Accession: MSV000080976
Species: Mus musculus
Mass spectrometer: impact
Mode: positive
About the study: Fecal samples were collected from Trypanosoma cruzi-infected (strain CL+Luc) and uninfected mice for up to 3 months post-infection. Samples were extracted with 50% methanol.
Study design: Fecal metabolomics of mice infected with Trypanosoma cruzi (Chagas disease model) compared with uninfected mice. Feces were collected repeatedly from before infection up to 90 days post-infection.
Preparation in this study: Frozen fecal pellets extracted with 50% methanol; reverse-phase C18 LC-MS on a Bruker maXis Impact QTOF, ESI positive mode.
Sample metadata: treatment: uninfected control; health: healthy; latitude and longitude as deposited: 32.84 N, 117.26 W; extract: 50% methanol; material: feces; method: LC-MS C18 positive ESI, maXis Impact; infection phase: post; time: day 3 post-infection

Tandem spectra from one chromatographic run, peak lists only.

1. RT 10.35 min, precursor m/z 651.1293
649.4277|100 648.4374|28 540.3595|22 511.3380|27 505.3365|27 496.3327|22 482.3168|30 467.3120|26 453.2956|45 447.2912|31 438.2915|39 424.7763|24 424.2728|49 419.2635|33 409.2688|41 395.2529|32 389.2536|49 380.2477|27 361.2205|26 233.1773|23 175.1375|23 117.0954|34

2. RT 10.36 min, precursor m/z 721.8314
721.8226|100 719.7245|1 719.4738|1 719.2286|2 709.4720|1 702.4728|1 702.1479|1 695.4592|1 679.4600|1 672.7883|1 562.3713|1 535.3480|1 519.3352|1 505.3395|1 496.3334|1 453.2925|1 447.2901|1 433.2848|1 389.2483|1 157.1256|1 117.0958|2 115.0802|1

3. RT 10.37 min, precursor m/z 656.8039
654.4446|60 653.7697|67 653.4427|77 621.4237|92 563.3822|58 535.3502|51 511.3375|74 505.3376|68 482.3173|61 467.3106|48 453.7951|50 453.2975|48 447.2957|100 424.2752|65 419.2664|51 409.2692|64 395.2539|61 389.2517|66 380.2506|49 331.2115|46 175.1362|75 117.0957|93

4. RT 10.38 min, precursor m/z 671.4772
669.1176|13 668.9658|10 668.7866|42 668.4506|87 668.1141|100 667.7812|58 667.4440|11 637.4092|10 621.4217|17 505.3322|15 504.3307|11 447.2956|21 446.2855|11 438.2924|15 389.2477|11 371.2417|10 133.0906|13 117.0954|11

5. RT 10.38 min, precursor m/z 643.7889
642.1779|10 641.9352|24 641.6864|58 641.4359|82 641.1863|100 640.9366|73 621.4180|10 563.3736|22 505.3322|15 467.3078|8 460.3056|9 447.2946|18 438.2923|10 389.2526|11 233.1771|9 175.1377|16 157.1262|11 137.1121|8 117.0956|24 115.0799|14 108.0903|22 87.0497|10

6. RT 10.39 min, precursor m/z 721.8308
721.8220|100 719.4860|1 679.4659|1 621.4179|1 505.3367|1 489.3208|1 467.3112|1 461.2958|1 447.2922|1 438.2854|1 433.2766|1 403.2490|1 389.2543|1 313.1996|1 157.1269|1 133.0890|1 117.0948|2 99.0844|1

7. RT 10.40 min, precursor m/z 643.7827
642.1896|11 641.9379|30 641.6854|73 641.4380|100 641.1856|81 640.9345|82 621.4220|12 607.4048|9 563.3778|16 505.3400|18 496.3347|9 489.3251|8 460.3020|13 447.2939|18 389.2540|17 233.1774|10 175.1368|20 157.1258|16 117.0954|33 115.0803|14 108.0886|17 87.0501|11

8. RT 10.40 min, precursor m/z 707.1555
707.1462|100 705.4944|1 704.4528|1 704.2000|1 703.4871|1 687.8023|1 679.4555|1 621.4175|1 505.3345|1 497.3305|1 482.3142|1 453.2935|1 447.2990|1 438.2936|1 424.2713|1 419.2674|1 402.2609|1 389.2545|1 175.1374|1 117.0946|1 99.0853|1 87.0496|1

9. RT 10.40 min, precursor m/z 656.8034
654.4475|45 654.1067|67 653.7791|42 653.6862|60 653.4409|100 653.1880|49 651.4357|52 621.4210|51 563.3774|77 505.3343|50 482.3242|50 477.3048|56 453.2922|59 447.2968|98 438.2912|44 424.2795|45 419.2640|64 409.2698|62 389.2517|69 380.2477|55 117.0965|66 99.0857|42

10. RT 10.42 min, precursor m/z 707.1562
707.1466|100 705.4890|1 704.4572|1 704.2126|1 703.9603|1 687.8086|1 665.4439|1 651.4269|1 511.3379|1 505.3344|1 453.2938|1 447.2920|1 438.2856|1 424.2719|1 395.2543|1 389.2545|1 175.1348|1 157.1260|1 117.0953|1 115.0803|1 99.0850|1 89.0636|1

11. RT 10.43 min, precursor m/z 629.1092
627.4135|100 622.4296|10 621.4182|14 563.3787|20 505.3387|18 487.3292|14 467.3124|10 447.2924|16 438.2910|9 433.2798|9 409.2678|10 389.2564|22 380.2492|12 313.2020|13 233.1799|10 175.1379|17 157.1267|16 157.1083|13 117.0944|20 115.0801|13 108.0909|25 99.0856|11

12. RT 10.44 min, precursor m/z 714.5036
711.4819|54 711.2319|61 710.9807|100 710.7322|26 692.4691|43 692.1391|32 658.7814|30 658.4470|47 658.1135|49 519.3350|31 490.3147|34 461.2965|39 447.2928|28 438.2895|23 432.2725|48 409.2685|24 403.2551|21 389.2527|22 380.2484|27 377.2181|24 175.1371|28 133.0913|25

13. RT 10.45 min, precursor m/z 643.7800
643.7734|100 642.1776|1 641.9359|2 641.6884|2 641.4384|4 641.1870|5 640.9333|4 621.4205|1 607.4016|1 563.3780|1 505.3376|1 467.3114|1 460.3062|1 447.2948|1 438.2915|1 433.2816|1 431.2815|1 409.2713|1 389.2542|1 175.1365|1 117.0959|1

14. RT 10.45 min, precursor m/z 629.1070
629.0983|100 627.4175|5 621.4240|1 563.3765|2 505.3382|2 447.2946|2 438.2910|1 409.2719|1 389.2570|2 380.2500|1 371.2424|1 331.2186|1 175.1368|1 157.1267|1 137.1121|1 117.0952|2 115.0803|1 108.0904|1 99.0852|1 87.0501|1

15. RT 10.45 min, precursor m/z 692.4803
692.4716|100 689.7189|1 689.4689|4 689.2198|5 688.9688|6 688.7179|2 679.4574|1 675.4482|1 675.1998|1 674.9474|1 672.7799|1 563.3792|1 505.3285|1 504.3315|1 475.3124|1 447.2972|1 446.2900|1 424.2727|1 389.2559|1 175.1385|1 137.1115|1 117.0950|1

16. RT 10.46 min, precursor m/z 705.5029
703.1422|16 702.8078|54 702.4716|82 702.1371|100 701.8032|62 664.1895|15 621.4240|15 563.3750|14 526.3464|14 505.3339|21 497.3217|16 468.3007|18 447.2934|23 439.2847|14 438.2936|14 409.2651|16 389.2516|19 380.2487|15 186.1277|13 175.1373|18 117.0947|22 99.0854|15

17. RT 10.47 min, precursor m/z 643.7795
643.7722|100 642.1767|4 641.9281|4 641.6848|2 641.4356|5 641.1843|4 640.9344|4 621.4176|1 607.4003|1 563.3777|1 505.3363|1 491.3246|1 489.3231|1 447.2904|1 438.2908|1 433.2788|1 431.2811|1 402.2604|1 389.2503|1 380.2433|1 175.1371|1 117.0955|1

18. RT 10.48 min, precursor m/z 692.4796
692.4707|100 689.7231|1 689.4645|2 689.2156|3 688.9658|5 688.7154|1 679.4597|1 621.4265|1 563.3841|1 505.3356|1 475.3043|1 447.2945|1 446.2846|1 431.2758|1 417.2649|1 409.2681|1 389.2551|1 380.2490|1 175.1381|1 157.1258|1 117.0961|1 108.0903|1

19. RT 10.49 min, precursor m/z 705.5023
703.1377|17 702.8073|30 702.4717|79 702.1373|100 701.8032|68 681.4450|17 679.4573|16 621.4164|12 563.3750|14 505.3340|12 497.3231|12 468.2991|13 467.3096|13 447.2961|20 439.2805|14 438.2903|15 410.2528|11 380.2496|11 313.2039|11 157.1257|16 117.0953|13

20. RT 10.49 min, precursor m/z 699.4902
697.4572|61 697.2087|84 677.7919|54 677.4579|67 644.1056|42 643.7736|68 643.4358|84 621.4244|40 505.3344|51 497.3221|68 468.3015|100 447.2920|48 439.2807|59 438.2873|58 417.2662|47 410.2590|79 409.2608|47 391.2307|39 389.2552|79 381.2363|74 380.2498|39 117.0947|52

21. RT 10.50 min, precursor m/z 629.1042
629.0950|100 627.4127|1 621.4197|1 563.3757|1 505.3348|1 496.3328|1 467.3077|1 447.2912|2 438.2880|1 409.2683|1 389.2522|1 371.2412|1 175.1362|1 117.0948|1

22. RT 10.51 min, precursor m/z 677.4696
677.4595|100 675.9462|3 675.6931|5 675.4473|8 675.1932|13 674.9448|8 674.4668|1 674.2076|1 673.9546|2 673.7919|1 664.1898|1 563.3720|1 505.3363|1 447.2944|2 438.2838|1 424.2724|1 389.2513|2 233.1806|1 175.1374|2 166.1307|1 117.0961|2 108.0904|2

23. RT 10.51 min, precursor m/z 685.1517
621.4180|55 563.3762|51 533.3506|54 505.3354|55 504.3299|88 475.8086|50 475.3067|83 467.3087|63 453.2961|52 447.2914|100 446.2871|87 438.7894|65 438.2909|76 417.2646|77 409.2697|91 405.2483|76 389.2541|80 388.2460|47 380.2490|57 186.1253|50 175.1372|78 117.0951|85

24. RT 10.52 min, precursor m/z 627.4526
624.4242|32 621.4172|79 583.3905|27 564.3772|30 563.3773|61 525.3575|28 506.3389|28 505.3337|60 496.3312|30 467.3091|41 447.2925|100 438.2871|65 409.2701|46 389.2535|79 380.7539|33 380.2462|44 371.2396|32 351.2260|26 331.2104|31 313.1995|31 175.1378|30 117.0959|36

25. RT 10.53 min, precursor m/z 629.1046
629.0958|100 621.4219|1 563.3743|1 505.3357|1 496.3290|1 467.3120|1 447.2934|2 438.2896|1 409.2686|1 389.2523|1 380.2504|1 371.2411|1 351.2252|1 313.2009|1 175.1367|1

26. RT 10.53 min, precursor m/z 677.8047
675.9454|21 675.6978|49 675.4438|85 675.1946|100 674.9423|51 563.3796|23 535.3475|16 505.3332|27 496.3287|19 453.3002|21 447.2894|29 438.2849|17 424.2796|19 419.2617|16 409.2650|16 395.2561|24 389.2489|26 371.2451|22 351.2262|16 175.1377|27 157.1280|17 117.0949|24

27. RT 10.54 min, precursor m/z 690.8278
689.2150|56 688.9650|77 688.7144|100 688.4667|83 688.1335|14 687.7944|26 687.4609|25 687.1233|12 679.4602|11 621.4146|12 533.3495|9 505.3358|12 504.3301|11 475.3118|10 467.3115|10 447.2923|16 446.2906|9 417.2677|12 409.2681|11 389.2510|12 380.2479|9 175.1358|11

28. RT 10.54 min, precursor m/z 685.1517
629.4327|51 628.7657|53 533.3506|58 505.3371|49 504.3289|64 475.3076|91 467.3073|54 447.2961|96 446.7904|62 446.2845|81 438.2866|86 417.2669|100 409.2704|68 405.2475|63 389.2507|76 388.2459|54 380.2466|47 351.2260|48 347.2050|44 175.1369|49 157.1072|48 117.0952|74

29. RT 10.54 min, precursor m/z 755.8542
754.2906|58 753.4996|77 711.9736|51 711.7197|55 709.4736|55 707.4753|54 706.8160|59 692.1319|56 677.4607|100 621.4178|56 563.3849|63 562.3661|54 497.3243|98 491.3170|56 453.2870|56 439.2814|61 424.2735|54 410.2602|54 344.2139|51 175.1366|87 133.0876|71 117.0959|81

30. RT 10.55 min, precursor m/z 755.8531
755.8455|100 753.5038|1 741.1642|1 740.8321|1 712.2200|1 711.7177|1 711.4595|1 707.1459|1 692.8016|1 677.4532|1 607.3920|1 505.3380|1 447.2953|1 439.2795|1 438.2791|1 431.2852|1 417.2658|1 409.2718|1 175.1367|1 117.0955|1 99.0851|1 87.0488|1

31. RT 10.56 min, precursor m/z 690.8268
689.2183|56 688.9691|84 688.7156|100 688.4648|84 688.1307|9 687.7950|22 687.4600|46 687.1295|21 679.4553|9 621.4174|9 563.3748|8 505.3338|10 504.3303|6 447.2908|9 446.2870|6 438.2939|6 417.2694|8 409.2693|6 389.2542|10 388.2439|6 117.0964|7 99.0860|6

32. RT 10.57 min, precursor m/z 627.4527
624.4335|37 621.4193|72 563.3793|65 505.3362|86 496.8341|36 496.3275|42 467.8148|52 467.3051|53 447.2952|100 438.2909|71 409.7671|39 409.2673|52 389.2539|90 380.2504|38 371.2415|42 331.2152|41 313.2043|41 186.1266|40 175.1357|42 117.0961|59

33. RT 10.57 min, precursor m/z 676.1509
674.2073|61 673.4540|77 673.1196|78 672.7909|56 651.4274|46 621.4168|49 593.3889|46 563.3782|75 535.3436|45 505.3371|67 482.3149|64 467.3084|50 447.2934|94 438.2921|67 424.2750|50 419.2637|49 395.2531|67 389.2575|54 361.2202|52 175.1370|53 117.0958|100

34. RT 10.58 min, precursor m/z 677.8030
677.7950|100 675.6934|1 675.4498|1 675.1954|1 674.9417|1 651.4302|1 621.4179|1 563.3798|1 540.3574|1 511.3352|1 505.3358|1 482.3145|1 453.7924|1 453.2958|1 447.2948|1 438.2866|1 419.2628|1 409.2689|1 389.2524|1 313.2003|1 117.0952|1

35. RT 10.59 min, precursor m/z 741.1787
741.1688|100 739.4918|1 739.2614|1 739.0093|1 738.4933|1 721.8203|1 700.7169|1 700.4633|1 699.7198|1 692.4693|1 692.1375|1 519.8288|1 519.3383|1 468.3059|1 453.2983|1 424.2759|1 417.2591|1 409.2666|1 186.1265|1 133.0883|1 117.0955|1 115.0791|1

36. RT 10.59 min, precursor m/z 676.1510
673.9637|65 673.4594|78 673.1226|73 672.7872|44 651.4302|59 621.4213|84 569.3769|43 563.3767|69 511.3367|56 505.3356|60 482.8177|54 482.3213|58 467.3071|62 447.2948|100 438.2870|60 419.2617|43 409.2705|71 395.2591|74 380.2462|49 361.2208|50 175.1369|49 117.0965|50

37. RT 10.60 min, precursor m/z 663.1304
661.4665|73 621.4210|49 563.3734|45 518.3480|50 505.3306|73 491.3182|48 467.3093|40 460.8055|39 447.2945|100 433.2773|43 431.2847|45 389.2531|75 380.2487|52 375.2366|43 233.1799|38 175.1364|78 137.1112|41 117.0936|72 115.0801|63 87.0484|66

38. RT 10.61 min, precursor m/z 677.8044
677.7969|100 675.6942|1 675.4507|1 675.1925|1 674.9473|1 621.4201|1 540.3582|1 505.3356|1 482.3186|1 447.2942|1 438.2919|1 409.2690|1 395.2550|1 389.2529|1 371.2420|1 117.0961|1

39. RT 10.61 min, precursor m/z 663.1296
663.1210|100 661.4578|1 621.4205|1 607.4029|1 563.3790|1 505.3380|1 496.3336|1 491.3197|1 489.8289|1 489.3262|1 467.3090|1 447.2932|1 438.2927|1 433.2821|1 431.2840|1 409.2719|1 402.2659|1 389.2523|1 371.2426|1 175.1384|1 117.0951|1 108.0904|1

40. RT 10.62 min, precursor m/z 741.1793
741.1702|100 739.5030|1 739.0130|1 738.7576|1 738.5157|1 737.4998|1 726.4979|1 726.1649|1 725.4730|1 679.4656|1 563.3862|1 519.3344|1 505.3348|1 490.3181|1 461.2948|1 447.2957|1 438.2882|1 403.2526|1 380.2445|1 374.2340|1 186.1277|1 117.0954|1

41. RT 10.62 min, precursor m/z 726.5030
726.4951|100 724.9896|2 724.4937|1 724.1553|1 723.9958|1 723.4898|1 723.2325|1 722.9829|1 711.4628|1 707.4799|1 677.8005|1 677.4610|1 651.4291|1 621.4238|1 563.3720|1 389.2529|1 233.1778|1 186.1299|1 175.1372|1 157.1284|1 117.0954|1 99.0860|1

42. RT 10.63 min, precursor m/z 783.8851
783.8771|100 740.8342|2 727.4946|2 727.1630|4 726.8280|8 726.4942|16 726.1620|10 679.4608|2 583.8983|1 583.3965|2 554.3730|1 525.3530|4 505.3436|2 496.8365|2 496.3328|2 467.8159|2 467.3133|3 447.2931|1 438.7939|2 438.2885|3 409.2703|3 117.0958|1

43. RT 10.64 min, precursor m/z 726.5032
726.4946|100 724.9921|2 724.4991|1 724.2455|1 723.4905|1 689.4534|1 679.4585|1 677.8013|1 621.4201|1 563.3728|1 505.3316|1 468.3024|1 467.3127|1 447.2932|1 446.2916|1 424.2770|1 409.2691|1 389.2525|1 388.2461|1 175.1365|1 157.1269|1 117.0951|1

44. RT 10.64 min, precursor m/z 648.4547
629.0983|93 628.7663|94 621.4230|75 563.3776|70 525.3510|37 505.3312|77 496.3344|43 467.8130|54 467.3113|39 447.2910|82 438.7910|40 438.2924|95 409.2700|88 389.2555|98 371.2398|77 313.1991|49 233.1767|48 175.1383|72 157.1259|53 117.0957|100 108.0902|52

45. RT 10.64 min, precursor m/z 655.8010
653.9334|21 653.6837|49 653.4314|83 653.1818|100 652.9341|63 652.4477|27 518.3417|23 505.3360|22 496.3340|26 489.3230|24 467.3096|23 460.3029|43 447.2969|25 438.2903|25 433.2814|28 431.2797|35 409.2694|32 402.2624|32 389.2548|33 380.2498|28 373.2409|26 175.1374|23

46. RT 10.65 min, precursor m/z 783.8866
783.8760|100 780.5194|1 741.5012|1 737.5057|2 727.4976|2 727.1676|5 726.8315|13 726.4933|18 726.1589|14 679.4612|2 621.4200|1 583.9007|2 554.3712|1 525.3491|2 496.8358|1 496.3303|3 467.3094|2 438.2876|2 409.7680|1 409.2691|2 380.2524|2 351.2286|2

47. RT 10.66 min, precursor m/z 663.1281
663.1186|100 621.4175|1 607.4049|1 563.3748|1 518.3418|1 505.3379|1 491.3233|1 489.3234|1 460.3029|1 447.2905|1 433.2803|1 431.2823|1 409.2683|1 389.2518|1 375.2393|1 117.0958|1

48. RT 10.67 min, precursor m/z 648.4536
645.9219|38 621.4171|100 563.3777|66 554.3685|35 525.3528|48 505.3349|77 496.3271|54 467.8080|47 467.3137|55 448.2979|32 447.2934|93 438.2882|52 409.7721|43 409.2679|85 389.2535|67 380.2453|66 313.1984|39 233.1803|31 175.1365|47 157.1239|36 117.0953|46 115.0797|35

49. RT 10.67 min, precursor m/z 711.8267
711.8165|100 710.2316|3 709.9821|2 709.4698|1 709.1264|1 695.4614|1 692.4684|1 692.1324|1 679.4561|1 663.4475|1 663.1115|1 621.4163|1 533.3496|1 505.3352|1 504.3239|1 475.3105|1 447.2962|1 405.2473|1 389.2520|1 175.1357|1 157.1269|1 117.0940|1

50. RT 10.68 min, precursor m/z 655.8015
653.9377|39 653.6821|69 653.4337|100 653.1779|94 652.9315|75 518.3410|37 505.3386|45 496.3303|38 489.3241|50 460.3024|72 447.2904|38 438.7922|39 438.2885|51 433.2781|44 431.2805|67 409.2682|42 402.2598|53 389.2552|41 380.2487|38 373.2406|48 344.2188|42 117.0957|52

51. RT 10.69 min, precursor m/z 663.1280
663.1182|100 621.4141|1 563.3751|1 505.3355|1 491.3200|1 489.3207|1 467.3102|1 460.3033|1 447.2930|1 438.2903|1 431.2824|1 117.0950|1

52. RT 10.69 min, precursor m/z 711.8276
710.2342|100 709.9770|53 679.4576|30 621.4157|32 563.3753|31 533.3485|28 505.3385|34 504.3295|28 496.3232|23 482.3170|26 467.3086|27 447.2922|40 446.2884|22 438.2883|40 419.2634|23 389.2502|32 388.2454|26 175.1353|31 117.0949|42

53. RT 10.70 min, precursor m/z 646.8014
644.1042|46 643.7671|100 643.4388|65 622.4243|42 621.4183|98 563.3748|78 505.3339|100 496.3350|45 467.8117|37 467.3102|82 447.2917|96 438.7883|55 438.2899|84 409.7696|49 409.2665|75 389.2509|75 380.7479|41 380.2488|58 351.2275|54 331.2106|37 175.1374|44 117.0957|60

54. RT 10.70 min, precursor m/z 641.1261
554.3749|44 525.8533|25 525.3480|38 505.3352|35 496.8320|30 496.3287|45 467.8121|36 467.3094|64 447.2928|74 438.7906|49 438.2883|86 409.7660|39 409.2672|100 400.2617|24 389.2538|68 380.7484|40 380.2482|59 371.2418|29 351.2257|41 331.2096|27 313.2014|52 117.0935|45

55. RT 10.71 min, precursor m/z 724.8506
722.7324|13 722.4751|14 722.1481|29 721.8156|53 721.7462|15 721.4840|100 721.1444|60 681.4481|10 679.4583|10 621.4210|18 584.3865|13 563.3782|14 526.3466|13 505.3329|13 497.3130|14 468.3020|14 467.3087|16 447.2944|15 439.2821|10 410.2583|15 389.2523|11 380.2502|10

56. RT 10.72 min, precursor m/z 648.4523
646.4337|30 646.1782|38 645.9291|87 645.6771|100 645.4289|69 622.4244|30 621.4177|78 563.3764|50 505.3336|53 496.3315|34 467.3091|59 447.2926|79 438.2876|55 409.2691|49 389.2523|60 380.2488|39 313.2010|31 117.0941|33

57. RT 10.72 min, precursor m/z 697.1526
693.4677|62 678.9438|60 678.7039|100 678.4521|89 678.2129|63 677.9590|89 677.7954|83 677.7101|95 677.4612|81 648.4417|64 511.3337|66 505.3332|59 482.3166|53 453.2968|89 447.2861|58 409.2686|62 395.2521|66 389.2466|55 380.2498|77 175.1371|79 157.1254|60 117.0951|76

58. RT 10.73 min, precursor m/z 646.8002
622.4209|33 621.4181|68 564.3798|28 563.3754|75 525.3531|30 505.3342|64 496.8307|31 496.3280|40 467.8099|29 467.3123|66 447.2925|100 438.7909|51 438.2892|64 409.2692|72 389.2504|89 380.2477|44 371.2398|29 351.2248|36 331.2089|33 186.1269|31 175.1363|28 117.0952|36

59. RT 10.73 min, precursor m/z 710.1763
707.4792|51 707.1453|100 706.8064|82 706.4726|44 695.4574|32 679.4626|27 663.4556|22 621.4175|23 563.3781|33 562.3686|22 505.3317|34 496.3288|28 447.2909|43 446.2870|25 438.2885|27 433.2789|21 417.2637|32 409.2676|33 405.2495|27 388.2483|26 157.1246|30 117.0960|29

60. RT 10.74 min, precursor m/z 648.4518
648.4432|100 646.4306|1 646.1788|2 645.9282|2 645.6780|3 645.4282|2 621.4198|1 563.3793|1 505.3355|1 496.3308|1 467.3098|1 447.2929|1 438.2897|1 409.2676|1 389.2515|1 380.2462|1 117.0952|1

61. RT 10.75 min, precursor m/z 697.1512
697.1415|100 679.4600|1 678.7019|1 678.4435|1 677.9586|1 677.4518|1 651.4252|1 621.4179|1 511.3380|1 505.3357|1 496.3304|1 482.3168|1 467.3109|1 453.2983|1 447.2920|1 438.2918|1 424.2733|1 419.2676|1 409.2676|1 389.2535|1 175.1353|1 117.0946|1

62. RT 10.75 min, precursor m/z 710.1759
707.4762|63 707.1445|91 706.8080|100 706.4759|74 695.4544|32 679.4645|34 621.4151|33 563.3744|43 562.3716|37 533.3524|33 505.3347|37 504.3271|33 496.3331|25 467.3091|27 447.2943|33 446.2874|46 417.2693|38 405.2507|30 117.0945|31

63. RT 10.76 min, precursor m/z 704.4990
702.4693|46 702.1277|26 649.1121|37 648.7771|56 648.4446|100 648.1103|93 505.3356|33 504.8266|24 504.3281|34 496.3310|39 475.3072|30 467.3108|31 447.2925|34 446.2877|43 438.2905|32 417.2660|47 409.2717|27 405.2489|26 389.2518|33 388.2453|25 359.2234|31 117.0960|25
